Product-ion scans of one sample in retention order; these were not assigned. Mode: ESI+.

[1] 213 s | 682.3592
119.0825 -> 15; 133.0638 -> 9; 297.1294 -> 9; 307.1156 -> 5; 353.1919 -> 10; 355.0703 -> 5; 531.2924 -> 9; 637.3320 -> 100; 637.3661 -> 24; 665.3414 -> 51

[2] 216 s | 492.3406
86.0971 -> 3; 251.0450 -> 8; 307.1068 -> 15; 307.1367 -> 2; 363.1738 -> 28; 419.2240 -> 6; 419.2401 -> 13; 433.2654 -> 2; 457.3179 -> 3; 457.3381 -> 8; 475.2924 -> 38; 475.3380 -> 2; 490.7520 -> 3; 492.3435 -> 100

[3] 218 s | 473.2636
59.0614 -> 12; 116.9667 -> 3; 195.0359 -> 32; 196.9558 -> 4; 237.0882 -> 13; 279.0900 -> 22; 308.9544 -> 3; 339.1160 -> 2; 473.2604 -> 100

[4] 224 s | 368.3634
59.0633 -> 100; 59.0910 -> 5; 101.0611 -> 16; 149.0223 -> 10; 333.2024 -> 12; 333.2781 -> 4; 351.2271 -> 13; 351.2451 -> 11; 351.2891 -> 12; 368.3667 -> 33

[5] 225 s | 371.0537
59.0629 -> 31; 116.9675 -> 30; 159.0186 -> 4; 195.0371 -> 82; 232.9857 -> 10; 250.9938 -> 5; 266.9994 -> 7; 268.9493 -> 7; 292.8845 -> 3; 293.0044 -> 8; 311.0049 -> 33; 329.0065 -> 16; 353.0307 -> 5; 371.0564 -> 100

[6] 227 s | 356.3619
59.0625 -> 100; 249.1833 -> 4; 253.1413 -> 15; 298.3113 -> 22; 339.3318 -> 5; 356.3611 -> 44

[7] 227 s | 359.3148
57.0748 -> 6; 71.0888 -> 9; 95.0930 -> 8; 123.1161 -> 7; 142.9520 -> 6; 239.0013 -> 11; 239.0079 -> 13; 267.2649 -> 42; 285.2781 -> 6; 299.3130 -> 69; 341.3071 -> 100; 342.0960 -> 98; 342.1219 -> 20; 359.3116 -> 71

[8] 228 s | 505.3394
59.0627 -> 17; 59.0733 -> 3; 133.0865 -> 4; 195.0338 -> 4; 447.3741 -> 5; 496.8887 -> 10; 505.3379 -> 100

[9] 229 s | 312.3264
88.0772 -> 1; 116.9664 -> 1; 118.0865 -> 22; 193.1269 -> 1; 195.0372 -> 1; 221.1228 -> 3; 239.1261 -> 1; 256.2635 -> 14; 277.1830 -> 1; 295.1537 -> 1; 295.1841 -> 2; 295.1961 -> 1; 312.3265 -> 100

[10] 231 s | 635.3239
163.1120 -> 3; 219.1744 -> 6; 223.0486 -> 2; 271.2039 -> 2; 271.2254 -> 1; 279.1107 -> 2; 335.1761 -> 3; 361.0940 -> 4; 467.1426 -> 11; 523.2014 -> 18; 579.2596 -> 25; 594.1421 -> 1; 635.3245 -> 100

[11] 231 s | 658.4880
133.0644 -> 2; 177.0918 -> 25; 459.2597 -> 5; 598.4077 -> 2; 623.4606 -> 1; 641.4026 -> 2; 658.4872 -> 100

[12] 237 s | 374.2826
59.0610 -> 4; 183.1147 -> 4; 333.2979 -> 6; 339.2816 -> 12; 374.2827 -> 100

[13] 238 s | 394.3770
59.0623 -> 100; 195.1245 -> 5; 293.0092 -> 7; 377.3282 -> 11; 394.3785 -> 38

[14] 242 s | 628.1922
223.0633 -> 20; 266.9995 -> 12; 281.0499 -> 15; 297.0793 -> 5; 341.0185 -> 14; 355.0699 -> 70; 371.1006 -> 100; 429.0864 -> 15; 445.1191 -> 24; 593.1531 -> 7; 611.3178 -> 5; 628.1921 -> 56

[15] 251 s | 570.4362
133.0671 -> 3; 133.0838 -> 3; 177.0900 -> 51; 371.2149 -> 17; 489.4663 -> 10; 517.4570 -> 16; 535.4578 -> 5; 535.4865 -> 4; 553.4810 -> 3; 570.4371 -> 100

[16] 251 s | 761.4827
219.1745 -> 84; 688.3886 -> 4; 744.4540 -> 11; 761.4829 -> 100

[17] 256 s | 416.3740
119.0879 -> 6; 129.0545 -> 6; 283.2559 -> 4; 299.1626 -> 14; 371.3201 -> 7; 371.3396 -> 4; 381.3087 -> 3; 381.3569 -> 4; 399.1843 -> 7; 399.2529 -> 28; 399.2790 -> 6; 399.3352 -> 30; 399.3570 -> 3; 416.3733 -> 100

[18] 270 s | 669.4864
59.0633 -> 2; 486.4295 -> 17; 610.4169 -> 26; 669.4899 -> 100

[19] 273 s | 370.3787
59.0629 -> 75; 227.1284 -> 4; 233.2307 -> 4; 296.3062 -> 11; 312.3243 -> 11; 324.3180 -> 9; 325.2883 -> 11; 325.3259 -> 50; 335.1919 -> 5; 335.2276 -> 6; 353.2529 -> 10; 353.2744 -> 17; 353.3477 -> 25; 370.3789 -> 100

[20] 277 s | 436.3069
149.0223 -> 6; 374.2697 -> 6; 376.2864 -> 67; 394.2958 -> 19; 419.3191 -> 7; 436.3087 -> 100

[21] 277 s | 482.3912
89.0602 -> 10; 133.0665 -> 17; 133.0883 -> 17; 177.0916 -> 100; 225.0529 -> 4; 283.1601 -> 75; 283.1888 -> 5; 422.3305 -> 20; 441.2932 -> 17; 465.3548 -> 41; 465.3875 -> 17; 482.3885 -> 91

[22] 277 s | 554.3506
217.0176 -> 100; 355.0636 -> 11; 360.3163 -> 7; 371.0977 -> 15; 554.3445 -> 12

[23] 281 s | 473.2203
147.0207 -> 10; 305.0340 -> 4; 361.0957 -> 11; 417.1593 -> 100; 473.2212 -> 44

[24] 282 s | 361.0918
91.0541 -> 23; 141.0692 -> 7; 159.0818 -> 9; 163.0752 -> 9; 215.1426 -> 45; 223.0504 -> 50; 240.9854 -> 43; 241.0621 -> 16; 249.0684 -> 18; 258.9984 -> 12; 279.1212 -> 57; 305.0353 -> 100; 305.1266 -> 8; 344.2413 -> 8

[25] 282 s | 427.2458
164.9821 -> 10; 179.0012 -> 17; 180.9791 -> 5; 194.9950 -> 9; 196.9752 -> 4; 198.9815 -> 2; 247.0635 -> 8; 261.0790 -> 6; 263.0502 -> 3; 263.0579 -> 2; 265.0729 -> 3; 329.1430 -> 4; 410.3599 -> 2; 427.2489 -> 100

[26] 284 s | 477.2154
215.1423 -> 11; 223.0514 -> 14; 271.2052 -> 16; 279.1142 -> 24; 305.0326 -> 14; 335.1776 -> 49; 361.0961 -> 34; 417.1602 -> 100

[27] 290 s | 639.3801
223.0511 -> 7; 272.2082 -> 6; 279.1136 -> 8; 280.1169 -> 6; 335.1763 -> 8; 336.1799 -> 11; 453.1207 -> 8; 454.1239 -> 14; 509.1819 -> 22; 510.1847 -> 32; 565.2449 -> 11; 566.2469 -> 40; 621.3072 -> 10; 622.3085 -> 100

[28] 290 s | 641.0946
454.1265 -> 5; 455.1269 -> 6; 510.1850 -> 10; 511.1891 -> 17; 512.1915 -> 16; 567.2509 -> 13; 568.2534 -> 13; 622.3145 -> 5; 623.3137 -> 47; 624.3158 -> 100

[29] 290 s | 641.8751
511.1858 -> 10; 512.1897 -> 15; 567.2571 -> 5; 568.2526 -> 14; 624.3140 -> 100

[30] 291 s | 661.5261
184.0726 -> 47; 661.5236 -> 100

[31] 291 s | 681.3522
335.1756 -> 4; 453.1189 -> 5; 509.1819 -> 21; 565.2446 -> 17; 621.3065 -> 100

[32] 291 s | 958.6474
338.3424 -> 7; 509.1797 -> 8; 565.2408 -> 10; 621.3065 -> 100; 958.6360 -> 52

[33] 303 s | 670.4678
105.0673 -> 2; 105.0739 -> 2; 119.0904 -> 2; 129.0545 -> 3; 385.2877 -> 1; 385.3053 -> 3; 505.3719 -> 1; 519.3879 -> 2; 625.4115 -> 23; 653.4473 -> 1; 653.4766 -> 11; 653.5122 -> 2; 668.3444 -> 2; 670.4724 -> 100

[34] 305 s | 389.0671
116.9683 -> 24; 195.0360 -> 100; 371.0550 -> 22; 389.0656 -> 10

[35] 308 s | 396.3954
59.0624 -> 79; 101.0624 -> 12; 113.1355 -> 10; 149.0229 -> 100; 249.0746 -> 7; 261.1450 -> 20; 379.2155 -> 46; 396.3953 -> 53

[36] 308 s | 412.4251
58.8876 -> 8; 59.0621 -> 100; 69.0739 -> 4; 101.0640 -> 5; 195.0417 -> 11; 232.9765 -> 16; 250.9925 -> 17; 293.0020 -> 7; 352.0396 -> 19; 354.3684 -> 10; 377.3394 -> 20; 395.2613 -> 17; 395.3570 -> 5; 412.4230 -> 32

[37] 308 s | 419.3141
57.0712 -> 10; 71.0923 -> 6; 85.1020 -> 12; 127.1474 -> 15; 149.0238 -> 100; 167.0340 -> 6; 275.1648 -> 27; 293.1752 -> 4; 298.9822 -> 4; 419.3117 -> 60

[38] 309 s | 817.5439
163.1126 -> 7; 179.1072 -> 10; 219.1744 -> 30; 364.1888 -> 8; 470.2190 -> 14; 526.2878 -> 12; 576.2679 -> 7; 582.3545 -> 6; 632.3173 -> 4; 632.3406 -> 10; 688.3948 -> 59; 744.4535 -> 27; 800.5199 -> 23; 817.5443 -> 100

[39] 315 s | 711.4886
59.0632 -> 11; 514.4614 -> 23; 638.4462 -> 12; 711.4879 -> 100

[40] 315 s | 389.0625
116.9683 -> 24; 134.9797 -> 4; 195.0368 -> 100; 371.0566 -> 22; 389.0648 -> 9

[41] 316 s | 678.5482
184.0735 -> 24; 185.0772 -> 12; 186.0778 -> 8; 187.0809 -> 1; 660.5399 -> 1; 678.5508 -> 100

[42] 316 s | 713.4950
162.9565 -> 2; 184.0730 -> 4; 195.0349 -> 1; 503.2884 -> 3; 530.4326 -> 6; 654.4230 -> 23; 713.5004 -> 100

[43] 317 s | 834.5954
184.0755 -> 4; 236.2383 -> 10; 264.2725 -> 8; 462.4644 -> 4; 474.4692 -> 13; 492.4771 -> 59; 510.4874 -> 12; 705.3907 -> 4; 749.4925 -> 4; 774.5181 -> 20; 776.4966 -> 14; 816.5810 -> 82; 834.5886 -> 100

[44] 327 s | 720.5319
184.0727 -> 6; 500.4843 -> 8; 518.4932 -> 10; 621.3443 -> 66; 690.9926 -> 6; 720.5320 -> 100

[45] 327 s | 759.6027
184.0733 -> 25; 701.5552 -> 100

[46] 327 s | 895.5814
184.0731 -> 19; 701.5558 -> 100; 895.5823 -> 15

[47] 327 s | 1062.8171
184.0706 -> 13; 540.4771 -> 14; 664.4627 -> 40; 697.5131 -> 24; 701.5593 -> 100; 710.4312 -> 6; 711.4941 -> 18; 723.5107 -> 28; 723.5385 -> 91; 724.5474 -> 18; 725.5482 -> 10; 1004.6026 -> 15; 1004.6431 -> 8; 1062.8328 -> 75

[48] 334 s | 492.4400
100.1086 -> 6; 141.1651 -> 15; 165.0913 -> 8; 251.0541 -> 7; 289.1845 -> 12; 293.2330 -> 5; 307.1089 -> 12; 307.1183 -> 18; 363.1723 -> 61; 419.2456 -> 30; 429.3735 -> 100; 447.3408 -> 41; 475.2959 -> 47; 492.4461 -> 80

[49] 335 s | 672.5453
195.0366 -> 9; 236.2389 -> 38; 264.2662 -> 13; 492.4781 -> 56; 654.5063 -> 7; 654.5291 -> 100; 655.4427 -> 62; 655.4773 -> 17; 672.5417 -> 65

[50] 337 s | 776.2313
184.0731 -> 23; 223.0647 -> 6; 281.0508 -> 14; 297.0821 -> 7; 341.0174 -> 13; 355.0697 -> 38; 371.1008 -> 38; 429.0890 -> 22; 445.1200 -> 22; 503.1064 -> 13; 519.1406 -> 5; 717.4545 -> 4; 741.1918 -> 14; 776.2308 -> 100

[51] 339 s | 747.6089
184.0751 -> 39; 689.5591 -> 100; 747.5991 -> 61

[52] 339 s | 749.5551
184.0746 -> 5; 566.4890 -> 22; 690.4790 -> 19; 691.5664 -> 6; 747.1131 -> 2; 749.5521 -> 100

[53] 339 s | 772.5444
184.0735 -> 12; 529.4717 -> 1; 653.4773 -> 3; 711.5262 -> 1; 712.5428 -> 13; 772.5452 -> 100

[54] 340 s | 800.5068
184.0724 -> 51; 219.1742 -> 24; 595.4873 -> 8; 617.4543 -> 100; 741.4444 -> 94; 741.4883 -> 24; 742.5472 -> 33; 755.5489 -> 11; 778.5328 -> 7; 780.5523 -> 5; 782.5594 -> 5; 796.5493 -> 7; 797.9420 -> 5; 798.0018 -> 5

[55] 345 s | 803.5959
219.1750 -> 100; 220.1782 -> 79; 221.1810 -> 18; 786.5322 -> 29

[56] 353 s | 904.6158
341.3059 -> 5; 627.5350 -> 100; 887.5644 -> 15

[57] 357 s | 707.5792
125.0011 -> 1; 184.0726 -> 16; 185.0763 -> 9; 185.2029 -> 1; 186.0771 -> 11; 187.0816 -> 3; 703.5682 -> 1; 707.5806 -> 100

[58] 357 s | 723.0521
184.0709 -> 1; 280.2622 -> 3; 371.2639 -> 1; 462.7989 -> 3; 502.4991 -> 8; 520.5102 -> 9; 521.5098 -> 2; 657.4332 -> 2; 682.4432 -> 4; 683.4543 -> 5; 693.0066 -> 1; 693.0343 -> 1; 693.5143 -> 8; 723.0490 -> 100

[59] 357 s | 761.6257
184.0733 -> 25; 703.5728 -> 100; 761.6189 -> 12

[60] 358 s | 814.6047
184.0728 -> 11; 756.5502 -> 100; 814.6006 -> 18

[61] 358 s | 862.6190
184.0757 -> 5; 264.2668 -> 23; 502.4969 -> 11; 520.5049 -> 83; 538.5206 -> 15; 802.5396 -> 19; 804.5546 -> 34; 844.6091 -> 100; 862.6185 -> 95

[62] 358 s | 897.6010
184.0732 -> 17; 703.5724 -> 100; 897.5964 -> 19

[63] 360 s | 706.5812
184.0738 -> 25; 185.0768 -> 10; 186.0782 -> 8; 187.0808 -> 1; 688.5716 -> 1; 706.5831 -> 100

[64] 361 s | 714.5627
184.0735 -> 36; 542.4882 -> 22; 573.4874 -> 54; 666.4816 -> 35; 703.5732 -> 100

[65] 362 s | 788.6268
184.0733 -> 16; 502.3265 -> 1; 647.5029 -> 14; 728.5516 -> 1; 730.5387 -> 13; 780.5451 -> 1; 788.6204 -> 100

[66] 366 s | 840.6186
184.0739 -> 10; 782.5665 -> 100; 840.6129 -> 23

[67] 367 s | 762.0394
184.0740 -> 44; 703.5726 -> 100; 762.0457 -> 53

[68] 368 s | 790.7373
184.0743 -> 25; 369.3518 -> 100; 404.3873 -> 39; 607.4724 -> 8; 649.5204 -> 11; 731.4615 -> 9; 732.5551 -> 8; 756.5574 -> 6; 757.5515 -> 4; 780.5467 -> 8; 781.5599 -> 6; 782.5634 -> 9

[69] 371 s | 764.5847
184.0735 -> 48; 623.5013 -> 87; 706.5372 -> 100

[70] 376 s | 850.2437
184.0720 -> 5; 223.0667 -> 3; 267.0017 -> 4; 281.0502 -> 10; 297.0871 -> 4; 341.0163 -> 14; 355.0667 -> 33; 371.1031 -> 24; 415.0329 -> 4; 429.0869 -> 20; 445.1210 -> 20; 806.5588 -> 6; 815.1982 -> 16; 850.2457 -> 100

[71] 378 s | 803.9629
184.0736 -> 52; 782.5679 -> 99; 783.5714 -> 100; 784.5734 -> 19

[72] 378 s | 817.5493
184.0729 -> 35; 185.0760 -> 6; 758.5709 -> 10; 759.5706 -> 100; 782.5623 -> 7; 783.5676 -> 14; 784.5730 -> 11; 806.5727 -> 15; 808.5740 -> 8

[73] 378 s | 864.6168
184.0733 -> 10; 806.5667 -> 100; 864.6188 -> 13

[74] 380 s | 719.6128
184.0735 -> 100; 185.0763 -> 29; 186.0775 -> 11; 701.5881 -> 4

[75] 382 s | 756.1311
184.0731 -> 100; 734.5693 -> 7

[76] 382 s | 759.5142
125.0002 -> 8; 184.0730 -> 100; 184.9618 -> 5; 185.0757 -> 36; 757.1326 -> 16

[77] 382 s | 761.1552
184.0735 -> 100; 185.0764 -> 29; 186.0777 -> 12

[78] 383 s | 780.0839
184.0733 -> 60; 185.0768 -> 7; 758.5656 -> 71; 759.5701 -> 100; 760.5715 -> 48

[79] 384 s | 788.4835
184.0723 -> 100; 185.0800 -> 10; 214.0859 -> 10; 729.4626 -> 16; 758.5580 -> 28; 758.5823 -> 22; 759.5685 -> 47; 780.5485 -> 17; 782.5291 -> 17; 782.5704 -> 31; 782.6179 -> 4; 783.5540 -> 37; 783.5828 -> 10; 784.5359 -> 17

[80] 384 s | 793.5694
184.0737 -> 100; 185.0760 -> 16; 758.5670 -> 39; 759.5717 -> 75; 760.5738 -> 58; 761.5742 -> 17; 780.5507 -> 8; 782.5659 -> 18; 784.5734 -> 5

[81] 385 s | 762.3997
184.0731 -> 100; 185.0762 -> 44; 186.0772 -> 46; 187.0806 -> 11

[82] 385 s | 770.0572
184.0728 -> 44; 579.5302 -> 9; 580.5350 -> 89; 581.5365 -> 6; 597.4825 -> 15; 598.4837 -> 7; 721.4767 -> 18; 722.4807 -> 12; 758.5662 -> 100; 759.5689 -> 81; 760.5687 -> 8; 761.5710 -> 7; 762.5750 -> 5; 770.0559 -> 18

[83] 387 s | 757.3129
184.0731 -> 100; 185.0771 -> 11; 733.5536 -> 5

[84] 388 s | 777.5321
184.0737 -> 5; 478.2523 -> 2; 478.3267 -> 6; 490.2934 -> 1; 502.3277 -> 12; 575.5014 -> 4; 605.5468 -> 1; 649.4198 -> 5; 664.2670 -> 2; 737.4434 -> 4; 758.5657 -> 13; 759.5671 -> 2; 772.5044 -> 1; 777.5403 -> 100

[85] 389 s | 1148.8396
184.0724 -> 9; 721.4695 -> 6; 746.5674 -> 5; 758.5671 -> 100; 759.5696 -> 29; 780.5499 -> 56; 781.5505 -> 30; 782.5622 -> 23; 1148.8397 -> 31

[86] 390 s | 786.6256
184.0734 -> 100; 185.0765 -> 38; 186.0779 -> 14; 784.0638 -> 6

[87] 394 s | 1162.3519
184.0735 -> 12; 746.5643 -> 7; 747.5677 -> 6; 758.5636 -> 100; 759.5703 -> 17; 780.5503 -> 6; 781.5524 -> 6; 782.5663 -> 33; 783.5623 -> 5; 784.5813 -> 45; 785.5872 -> 13; 808.5809 -> 27; 1162.3456 -> 9

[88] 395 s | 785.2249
125.0005 -> 6; 184.0733 -> 100; 185.0763 -> 7

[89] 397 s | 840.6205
184.0733 -> 12; 782.5637 -> 100; 840.6161 -> 29

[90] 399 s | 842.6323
184.0734 -> 11; 784.5816 -> 100; 842.6337 -> 15

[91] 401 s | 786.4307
184.0732 -> 100; 185.0763 -> 33; 186.0774 -> 11; 784.0647 -> 5

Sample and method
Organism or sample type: Homo sapiens
Time: baseline
Treatment: before aromatase inhibitor therapy
Clinical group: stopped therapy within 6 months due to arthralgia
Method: positive mode
Material: serum
Title: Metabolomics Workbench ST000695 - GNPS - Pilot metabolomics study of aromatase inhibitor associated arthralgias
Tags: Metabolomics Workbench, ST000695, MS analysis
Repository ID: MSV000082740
